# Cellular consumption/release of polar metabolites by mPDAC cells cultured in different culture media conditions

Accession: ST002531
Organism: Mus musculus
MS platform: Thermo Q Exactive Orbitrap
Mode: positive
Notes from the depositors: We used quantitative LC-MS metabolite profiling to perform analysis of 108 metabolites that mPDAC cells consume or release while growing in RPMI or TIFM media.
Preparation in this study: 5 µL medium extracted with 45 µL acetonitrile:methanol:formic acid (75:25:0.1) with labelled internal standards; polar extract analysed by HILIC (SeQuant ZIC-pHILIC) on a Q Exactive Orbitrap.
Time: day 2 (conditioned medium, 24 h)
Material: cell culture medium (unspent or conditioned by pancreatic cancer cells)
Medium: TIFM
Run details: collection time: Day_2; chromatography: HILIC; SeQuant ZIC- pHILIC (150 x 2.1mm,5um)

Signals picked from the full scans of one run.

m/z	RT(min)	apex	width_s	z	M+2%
185.202	0.69	4.2e4	58	-	-
161.097	0.99	8.5e4	102	-	-
239.150	0.99	5.2e4	33	-	-
353.325	1.36	3.9e4	72	-	-
171.186	1.48	6.9e4	51	-	-
144.983	1.64	6.1e5	102	-	-
157.170	1.66	2.6e5	31	-	-
146.981	1.68	2.4e5	103	-	-
740.369	1.74	1.5e5	5	-	-
194.085	1.76	7.5e5	8	-	-
682.363	1.76	3.1e5	5	-	-
792.626	1.78	6.4e5	12	-	-
72.701	1.78	5.3e5	8	-	-
795.774	1.78	4.6e5	18	-	-
591.497	1.78	3.9e5	11	-	-
846.683	1.78	3.5e5	8	-	-
848.698	1.78	3.2e5	5	-	-
659.288	1.78	2.6e5	5	-	-
894.701	1.80	7.3e5	13	-	-
159.492	1.80	7.2e5	7	-	-
806.696	1.80	4.6e5	6	-	-
670.469	1.80	4.1e5	11	-	-
159.434	1.80	3.4e5	4	-	-
88.631	1.80	2.9e5	6	-	-
619.527	1.80	2.9e5	5	-	-
90.410	1.80	2.0e5	6	-	-
630.567	1.82	8.9e5	6	-	-
643.634	1.82	8.2e5	8	-	-
674.684	1.82	8.1e5	15	-	-
758.222	1.82	7.5e5	13	-	-
858.771	1.82	7.2e5	12	-	-
75.608	1.82	6.7e5	9	-	-
897.720	1.82	6.6e5	21	-	-
70.925	1.82	6.5e5	11	-	-
838.630	1.82	6.5e5	17	-	-
854.740	1.82	6.2e5	16	-	-
689.612	1.82	6.1e5	11	-	-
668.638	1.82	5.7e5	11	-	-
648.465	1.82	4.9e5	11	-	-
502.318	1.82	4.8e5	11	-	-
617.628	1.82	4.5e5	9	-	-
86.626	1.82	4.2e5	20	-	-
818.580	1.82	4.0e5	6	-	-
758.569	1.82	3.7e5	21	-	-
612.628	1.82	3.5e5	9	-	-
90.412	1.82	3.2e5	14	-	-
206.678	1.82	2.7e5	9	-	-
798.634	1.84	9.6e5	21	-	-
799.645	1.84	9.1e5	22	-	-
672.669	1.84	8.9e5	12	-	-
504.432	1.84	8.8e5	20	-	-
808.586	1.84	7.8e5	19	1	-
688.609	1.84	7.7e5	15	-	-
784.585	1.84	7.1e5	16	-	-
835.605	1.84	6.9e5	14	-	-
72.814	1.84	6.1e5	14	-	-
792.755	1.84	6.1e5	20	-	-
646.663	1.84	6.0e5	16	-	-
727.631	1.84	5.8e5	28	-	-
526.433	1.84	5.5e5	19	-	-
806.664	1.84	5.3e5	6	-	-
804.679	1.84	5.0e5	8	-	-
676.699	1.84	4.6e5	12	-	-
610.185	1.84	4.5e5	8	-	-
923.728	1.84	4.3e5	20	-	-
479.320	1.84	4.0e5	11	-	-
797.631	1.84	3.8e5	7	-	-
70.924	1.84	3.7e5	9	-	-
536.166	1.84	3.5e5	13	-	-
188.445	1.84	3.5e5	20	-	-
411.561	1.84	3.4e5	12	-	-
90.188	1.84	3.3e5	7	-	-
782.570	1.86	7.2e5	20	-	-
91.407	1.86	6.3e5	19	-	-
908.259	1.86	6.0e5	12	-	-
159.437	1.86	4.9e5	21	-	-
906.259	1.86	4.7e5	24	-	-
921.712	1.86	4.6e5	16	-	-
504.322	1.86	4.4e5	9	-	-
656.583	1.86	4.3e5	14	-	-
192.273	1.86	4.0e5	21	-	-
88.631	1.86	4.0e5	13	-	-
72.813	1.86	3.9e5	7	-	-
728.621	1.86	3.7e5	13	-	-
205.923	1.86	3.6e5	9	-	-
104.427	1.86	3.3e5	23	-	-
88.855	1.86	3.0e5	5	-	-
133.074	1.86	2.9e5	27	-	-
165.626	1.86	2.9e5	24	-	-
130.864	1.86	2.9e5	8	-	-
586.864	1.86	2.8e5	8	-	-
146.713	1.86	2.7e5	23	-	-
644.646	1.86	2.7e5	9	-	-
88.967	1.88	9.1e5	17	-	-
91.855	1.88	9.1e5	15	-	-
628.552	1.88	8.9e5	14	1	-
91.521	1.88	8.9e5	17	-	-
793.662	1.88	7.5e5	19	-	-
760.647	1.88	7.4e5	15	1	-
91.745	1.88	7.0e5	14	-	-
388.343	1.88	6.6e5	17	-	-
88.519	1.88	6.4e5	8	-	-
674.463	1.88	6.2e5	16	-	-
615.576	1.88	5.8e5	28	-	-
854.583	1.88	5.8e5	20	-	-
787.604	1.88	5.6e5	9	-	-
515.415	1.88	5.5e5	19	-	-
662.515	1.88	5.3e5	13	-	-
370.296	1.88	5.2e5	24	-	-
91.969	1.88	4.2e5	17	-	-
92.079	1.88	4.1e5	22	-	-
91.296	1.88	3.5e5	14	-	-
371.316	1.88	3.4e5	11	-	-
506.435	1.88	3.4e5	19	-	-
221.040	1.88	3.3e5	15	-	-
123.886	1.88	3.2e5	7	-	-
759.222	1.88	3.2e5	13	-	-
206.269	1.88	3.0e5	8	-	-
87.298	1.88	2.9e5	11	-	-
97.534	1.88	2.9e5	26	-	-
449.186	1.90	9.7e5	16	-	-
832.242	1.90	9.0e5	13	1	-
637.977	1.90	8.7e5	20	-	-
377.346	1.90	8.7e5	29	-	-
402.339	1.90	8.1e5	12	-	-
647.460	1.90	8.0e5	16	-	-
159.552	1.90	5.8e5	17	-	-
925.743	1.90	5.6e5	14	-	-
460.295	1.90	5.5e5	16	-	-
531.276	1.90	5.3e5	9	-	-
91.297	1.90	4.6e5	16	-	-
830.687	1.90	4.6e5	17	-	-
119.329	1.90	4.6e5	21	-	-
523.457	1.90	4.5e5	19	-	-
216.328	1.90	4.2e5	22	-	-
384.585	1.90	4.2e5	21	-	-
92.482	1.90	3.9e5	20	-	-
75.719	1.90	3.7e5	9	-	-
464.288	1.90	3.7e5	8	-	-
176.483	1.90	3.5e5	10	-	-
115.988	1.90	3.5e5	13	-	-
81.563	1.90	3.4e5	12	-	-
162.562	1.90	3.3e5	19	-	-
232.649	1.90	3.3e5	24	-	-
86.625	1.90	3.2e5	12	-	-
437.021	1.90	3.2e5	26	-	-
98.823	1.90	3.2e5	8	-	-
109.809	1.90	3.1e5	22	-	-
329.141	1.90	2.9e5	10	-	-
211.764	1.90	2.8e5	21	-	-
197.556	1.90	2.5e5	30	-	-
731.619	1.92	7.6e5	24	-	-
832.764	1.92	6.9e5	23	-	-
865.308	1.92	5.7e5	5	-	-
341.306	1.92	5.7e5	23	-	-
149.024	1.92	5.2e5	34	-	-
452.396	1.92	5.2e5	23	-	-
294.446	1.92	5.1e5	19	-	-
907.261	1.92	5.0e5	16	-	-
88.965	1.92	4.5e5	19	-	-
360.180	1.92	4.2e5	16	-	-
199.170	1.92	4.1e5	10	-	-
128.709	1.92	4.0e5	21	-	-
570.459	1.92	4.0e5	17	-	-
374.298	1.92	4.0e5	17	-	-
512.417	1.92	3.8e5	14	-	-
149.338	1.92	3.7e5	22	-	-
136.105	1.92	3.5e5	22	-	-
649.681	1.92	3.5e5	12	-	-
94.785	1.92	3.1e5	16	-	-
107.608	1.92	3.0e5	24	-	-
115.618	1.92	2.8e5	23	-	-
486.421	1.92	2.8e5	9	-	-
158.611	1.92	2.5e5	19	-	-
364.343	1.94	9.5e5	13	-	-
786.601	1.94	9.2e5	17	-	-
814.726	1.94	8.7e5	18	-	-
421.286	1.94	7.9e5	14	-	-
834.601	1.94	7.8e5	19	-	-
408.369	1.94	5.9e5	15	-	-
463.333	1.94	5.7e5	15	-	-
806.569	1.94	5.4e5	14	-	-
748.596	1.94	5.1e5	17	-	-
350.415	1.94	5.0e5	22	-	-
783.573	1.94	4.8e5	19	-	-
256.782	1.94	3.8e5	22	-	-
721.567	1.94	3.8e5	16	-	-
245.196	1.94	3.7e5	22	-	-
898.611	1.94	3.6e5	15	-	-
745.647	1.94	3.6e5	26	-	-
237.909	1.94	3.4e5	12	-	-
79.622	1.94	3.4e5	19	-	-
144.158	1.94	3.3e5	23	-	-
74.852	1.94	3.2e5	13	-	-
168.776	1.94	3.1e5	24	-	-
121.901	1.94	2.8e5	16	-	-
86.420	1.94	2.7e5	21	-	-
75.486	1.94	2.6e5	10	-	-
810.558	1.96	9.1e5	15	-	-
76.174	1.96	8.2e5	10	-	-
